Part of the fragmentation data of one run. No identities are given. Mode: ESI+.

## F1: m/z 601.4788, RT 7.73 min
strong (>30%): 601.4788 319.2136
medium (5-30%): 599.4696 320.2161 317.1993 598.5109 598.4683 321.2299
weak (<5%): 109.0742 473.3643 315.1834 209.0604 581.4805

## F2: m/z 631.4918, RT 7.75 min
strong (>30%): 631.4904
medium (5-30%): 629.3738 319.2135
weak (<5%): 375.2424 313.2642 321.2290 629.4828 629.5409 349.2263 207.0834 320.2180 377.2600 314.2661 376.2468

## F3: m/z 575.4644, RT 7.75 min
strong (>30%): 575.4631
medium (5-30%): 319.2141 573.4536 320.2193
weak (<5%): 317.1985 572.5135 109.0749 573.5135 292.2142 572.4337 95.0581 151.1263 133.0769 149.1077

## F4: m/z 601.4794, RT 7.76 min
strong (>30%): 601.4794
medium (5-30%): 319.2130 599.4610 320.2179 321.2313 598.5029 317.1956
weak (<5%): 598.6021 305.1986 95.0563 149.1073 412.3586 163.0594 289.1346

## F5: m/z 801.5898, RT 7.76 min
strong (>30%): 801.5870 799.5777
medium (5-30%): 507.3638 629.4706 505.3515 798.6051 183.1183 335.2081 279.2168 633.5063 251.2225 277.2036 491.3677 631.4937

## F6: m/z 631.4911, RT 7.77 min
strong (>30%): 631.4905 629.3729
medium (5-30%): 319.2143
weak (<5%): 375.2435 313.2643 321.2313 320.2183 629.4714 629.5089 207.0824 377.2595 349.2227

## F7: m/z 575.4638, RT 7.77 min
strong (>30%): 575.4638 319.2140
medium (5-30%): 320.2194
weak (<5%): 573.4654 292.2173 572.5140 573.4083 572.4852 573.3137 93.0415 133.0750 195.0806 109.0725 333.2330

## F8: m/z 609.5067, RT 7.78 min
strong (>30%): 495.2611 313.2633 439.1981 165.0689 551.3293 591.4985 279.2178 183.1188 383.1340 251.2221 353.2610
medium (5-30%): 169.1369 607.4645 153.1035

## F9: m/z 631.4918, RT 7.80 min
strong (>30%): 631.4911
medium (5-30%): 629.3724 319.2142 375.2445
weak (<5%): 320.2187 313.2647 321.2284 474.3152 376.2450 530.3745 377.2578 207.0828 629.5117 349.2238

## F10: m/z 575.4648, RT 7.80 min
strong (>30%): 575.4630
medium (5-30%): 319.2138
weak (<5%): 573.4523 320.2181 123.0911 572.5096 292.2150 572.4741 181.0650 85.0690 155.0845 207.0815 573.3610 109.0731

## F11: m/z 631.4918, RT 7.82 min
strong (>30%): 631.4908
medium (5-30%): 629.3754 319.2141 375.2451
weak (<5%): 474.3081 320.2166 313.2639 530.3722 629.5205 321.2293 586.4340 376.2477 629.4755 418.2467

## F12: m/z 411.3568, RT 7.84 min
strong (>30%): 411.3559
medium (5-30%): 175.0907 161.0748 81.0389 368.3807 177.1446 135.0924 149.1101 275.2607 109.0738 151.1272 85.0702 123.0909 149.0758

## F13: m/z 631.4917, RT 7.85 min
strong (>30%): 631.4916
medium (5-30%): 319.2141 474.3096 375.2419
weak (<5%): 530.3745 320.2182 313.2632 586.4351 629.3707 629.5083 475.3169 321.2267 376.2469 221.0975

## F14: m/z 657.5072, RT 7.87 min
strong (>30%): 657.5076
medium (5-30%): 319.2137
weak (<5%): 655.4935 375.2448 227.1145 171.0814 654.4971 121.0741 189.0957 221.0970 251.1103 321.2274 125.0695 655.6169

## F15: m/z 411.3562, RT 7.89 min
strong (>30%): 411.3554
medium (5-30%): 107.0585 97.0358 124.0948 109.0361 145.0775 409.2145 135.0930 175.0924 83.0538 149.0740 276.2583 109.0718 161.0739

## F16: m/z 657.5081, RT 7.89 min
strong (>30%): 657.5088
medium (5-30%): 319.2148 655.5041 655.5657 375.2432 109.0731
weak (<5%): 320.2212 399.2291 251.1146 463.8883 221.0971 654.5544 467.3685 317.1978

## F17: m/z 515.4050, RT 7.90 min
strong (>30%): 515.4061 483.3757 283.2530 256.2509 512.5050
medium (5-30%): 484.3784 513.4261 284.2557 513.5037 123.0911 473.3698 229.2219 123.0149 512.4061

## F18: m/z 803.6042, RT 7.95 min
strong (>30%): 801.5908 803.6036
medium (5-30%): 212.1467 800.5874 507.3616 383.2332 547.3608 613.4808 319.2180 505.3433 545.3383 506.3486 633.5115 491.3719

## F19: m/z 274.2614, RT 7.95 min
strong (>30%): 274.2625
medium (5-30%): 256.2484 88.0455 106.0580 230.2336 254.2350 212.2222 257.2537 272.2466

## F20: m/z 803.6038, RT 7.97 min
strong (>30%): 803.6010 801.5859
medium (5-30%): 800.6029 212.1459 507.3651 505.3547 319.2137 545.3401 155.0849 673.4655 508.3692 547.3591 279.2159 491.3730

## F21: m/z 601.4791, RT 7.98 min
strong (>30%): 601.4787 317.1979
medium (5-30%): 599.4959 282.2681 318.2005 264.2563 582.5425 283.2695 321.2259 598.4971 121.0777 275.1134 300.2801 501.3802

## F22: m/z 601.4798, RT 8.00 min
strong (>30%): 601.4790 317.1978
medium (5-30%): 599.5026 275.1102 598.5128 318.2008 282.2669 319.2120 582.5429 501.3892 583.5409 598.5986
weak (<5%): 598.4565 300.2785

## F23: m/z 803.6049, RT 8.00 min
strong (>30%): 801.5873 803.6014
medium (5-30%): 505.3514 800.6040 545.3454 507.3728 279.2194 491.3722 506.3538 383.2332 277.2038 785.5935 613.4793 184.0529

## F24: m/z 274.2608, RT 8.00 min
strong (>30%): 274.2614
medium (5-30%): 256.2547 88.0458 254.2346 230.2324
weak (<5%): 70.0309 272.2447

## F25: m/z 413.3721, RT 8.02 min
strong (>30%): 109.0373 97.0357 413.3726
medium (5-30%): 123.0547 159.0961 163.0911 110.0411 395.3602 95.0558 147.0947 173.1107 119.0596 149.1074 135.0930

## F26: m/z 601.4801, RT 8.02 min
strong (>30%): 601.4789 317.1992
medium (5-30%): 318.2022 599.5242 275.1102
weak (<5%): 599.4607 598.4962 319.2115 207.0806 282.2699 501.3831 275.2578 598.5882 299.1907

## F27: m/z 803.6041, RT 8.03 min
strong (>30%): 801.5906 803.6041
medium (5-30%): 800.6121 505.3471 507.3620 673.4644 279.2159 489.3558 491.3658 383.2332 613.4859 319.2147
weak (<5%): 523.3600 546.3458

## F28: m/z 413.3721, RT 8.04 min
strong (>30%): 109.0373 97.0357 413.3715
medium (5-30%): 123.0547 110.0401 395.3601 159.0959 95.0560 133.0773 121.0751 109.0735 147.0938 163.0902 135.0935

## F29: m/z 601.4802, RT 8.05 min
strong (>30%): 601.4794 317.1992
medium (5-30%): 318.2026 599.5151 319.2090 275.1184 282.2651 599.4685
weak (<5%): 598.4835 598.6029 598.4404 207.0786 149.0737 501.3905

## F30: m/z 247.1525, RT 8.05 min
strong (>30%): 124.0615 148.0640
medium (5-30%): 165.0909 125.0641 107.0310
weak (<5%): 189.0929

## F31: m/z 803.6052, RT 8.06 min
strong (>30%): 801.5923 803.6044
medium (5-30%): 507.3724 505.3503 523.3635 800.6142 631.4922 319.2133 615.4877 491.3707 785.5959 661.4710 503.3702 181.0273

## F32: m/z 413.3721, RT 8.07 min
strong (>30%): 109.0372 97.0359 413.3714
medium (5-30%): 123.0546 410.4313 395.3608 110.0402 159.0957 411.4326 95.0569 109.0736 147.0945 135.0927 121.0752

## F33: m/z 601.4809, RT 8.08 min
strong (>30%): 601.4804 317.1989
medium (5-30%): 599.4937 599.5410 318.2033 282.2672 599.4484 319.2159 275.1145 598.5042
weak (<5%): 195.0817 95.0566 582.5474 352.3828

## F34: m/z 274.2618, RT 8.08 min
strong (>30%): 274.2611
medium (5-30%): 256.2506 254.2323 88.0458 102.0639 230.1347

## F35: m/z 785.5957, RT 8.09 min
strong (>30%): 785.5931 783.5773
medium (5-30%): 507.3683 489.3518 491.3669 529.3511 615.4926 613.4828 782.6000 467.3575 659.4601 505.3473 279.2243 95.0554

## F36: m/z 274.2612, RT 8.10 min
strong (>30%): 274.2615
medium (5-30%): 106.0581 256.2497 254.2325 212.2228 100.0466 70.0305 88.0459

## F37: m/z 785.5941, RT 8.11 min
strong (>30%): 785.5922 783.5767
medium (5-30%): 507.3631 109.0750 317.1992 659.4626 529.3506 137.0727 277.2019 615.5045 611.4579 505.3586 489.3506 531.3974

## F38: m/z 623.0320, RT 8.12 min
strong (>30%): 540.0032 623.0317 477.9843 558.0148
medium (5-30%): 393.9638 475.9904 455.9837 413.9723 331.9454 415.9659 541.0094 351.9496 478.9811 395.9571

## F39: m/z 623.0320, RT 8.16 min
strong (>30%): 623.0292 540.0038 558.0136 477.9845
medium (5-30%): 475.9888 455.9799 393.9639 413.9703 331.9444 541.0062 289.9321 415.9644 351.9516 269.9248

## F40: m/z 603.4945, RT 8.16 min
strong (>30%): 603.4945 319.2143
medium (5-30%): 601.4803 317.1991 600.5430 600.4960 320.2167 601.5527
weak (<5%): 237.1007 137.1095 125.0716 601.4069

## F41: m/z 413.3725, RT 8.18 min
strong (>30%): 410.4301 411.4336 109.0372 97.0359
medium (5-30%): 413.3716 368.3810 123.0546 175.0918 369.3872 411.3559 133.0758 130.0990 395.3604 81.0382

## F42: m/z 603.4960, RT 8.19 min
strong (>30%): 603.4954 319.2152
medium (5-30%): 601.4829 320.2266 600.4951 600.5396
weak (<5%): 317.2004 318.2047 195.0797 169.1012 321.2270 193.1055 209.0995 159.0967

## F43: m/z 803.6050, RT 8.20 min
strong (>30%): 803.6015 673.4657 801.6060 633.5073 383.2341
medium (5-30%): 674.4648 461.3547 507.3631 800.6096 489.3492 109.0724 505.3426 279.2172 212.1480

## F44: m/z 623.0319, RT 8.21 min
strong (>30%): 623.0316 540.0046
medium (5-30%): 477.9865 558.0178 393.9643 455.9846 475.9887 413.9686 415.9687 541.0089 331.9452 351.9534 353.9466 289.9308

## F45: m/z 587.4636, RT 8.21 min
strong (>30%): 587.4660 331.2142
medium (5-30%): 585.4475 585.4954 332.2177 558.0127 584.5251 333.2321
weak (<5%): 81.0358 197.0577 274.2412

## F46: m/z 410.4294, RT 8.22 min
strong (>30%): 410.4299
medium (5-30%): 368.3836
weak (<5%): 175.0928 163.1270 123.0911 369.3836 95.0571 97.0353 159.0941 351.1692 176.0937 93.0400 157.0788 408.4264

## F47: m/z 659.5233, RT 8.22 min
strong (>30%): 659.5223
medium (5-30%): 491.3691 657.3961 383.2346 109.0725 657.5157 319.2128
weak (<5%): 133.0775 492.3730 399.3188 495.2600 435.3463 551.3253 375.2394

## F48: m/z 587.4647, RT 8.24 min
strong (>30%): 587.4631 331.2152
medium (5-30%): 585.5111 332.2191 585.4519 333.2330 558.0105 584.5120
weak (<5%): 311.2881 111.0903 109.0729 97.0717 123.0564

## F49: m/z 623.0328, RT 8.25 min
strong (>30%): 623.0312 540.0042 477.9857
medium (5-30%): 558.0148 475.9908 393.9637 455.9830 415.9713 541.0093 413.9692 331.9435 457.9796 351.9540 290.9158

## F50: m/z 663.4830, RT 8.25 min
strong (>30%): 495.2634 661.5366 660.5284 551.3286 491.3680 607.3932 496.2664 439.1982
medium (5-30%): 383.2347 109.0739 663.4841 492.3711 552.3267 155.0845

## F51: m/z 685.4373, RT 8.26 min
strong (>30%): 685.4374

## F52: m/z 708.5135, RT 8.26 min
strong (>30%): 551.3273 607.3894 495.2639 663.4533 608.3929 552.3295 664.4581
medium (5-30%): 496.2677 439.1983 609.3940 665.4595 553.3347
weak (<5%): 383.1318 497.2678

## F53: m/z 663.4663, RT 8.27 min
strong (>30%): 495.2627 551.3270 496.2669 607.3910 439.1994
medium (5-30%): 552.3308 608.3925 491.3694 660.5259 663.4604 383.1320 440.2031 661.5372 383.2372

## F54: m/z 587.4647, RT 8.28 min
strong (>30%): 587.4651 331.2162
medium (5-30%): 333.2304 332.2145 585.4957 584.5082 585.5813 558.0151
weak (<5%): 585.4372 209.0963 584.4666

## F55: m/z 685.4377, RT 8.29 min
strong (>30%): 685.4375

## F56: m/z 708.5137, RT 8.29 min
strong (>30%): 551.3271 607.3907 495.2632 663.4547 608.3940 552.3307 664.4585 496.2673
medium (5-30%): 439.1989 609.3985 553.3357 665.4609 440.2023
weak (<5%): 497.2702

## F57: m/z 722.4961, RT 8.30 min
strong (>30%): 685.4376 686.4410
medium (5-30%): 551.3273 607.3908 495.2632 663.4546 608.3944 552.3313 496.2669 664.4587
weak (<5%): 439.1999

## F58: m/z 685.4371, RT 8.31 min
strong (>30%): 685.4371

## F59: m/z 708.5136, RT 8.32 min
strong (>30%): 551.3272 607.3911 495.2633 663.4551 552.3310 608.3939 664.4595 496.2666
medium (5-30%): 439.1991 553.3350 665.4606 609.3979 440.2018 497.2684

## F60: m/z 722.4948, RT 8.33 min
strong (>30%): 685.4369 686.4406
medium (5-30%): 551.3268 495.2626 607.3911 663.4540 608.3937 552.3307 496.2657 664.4576
weak (<5%): 439.1986 609.3965 553.3333

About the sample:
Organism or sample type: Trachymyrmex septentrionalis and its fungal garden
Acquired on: impact HD
Chamber: top
Extract: dichloromethane:methanol 2:1
Material: fungus garden
Latitude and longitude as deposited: 39.71 N, 74.56 W
Study: Trachymyrmex septentrionalis fungus gardens - NJ2017-NC2019
Repository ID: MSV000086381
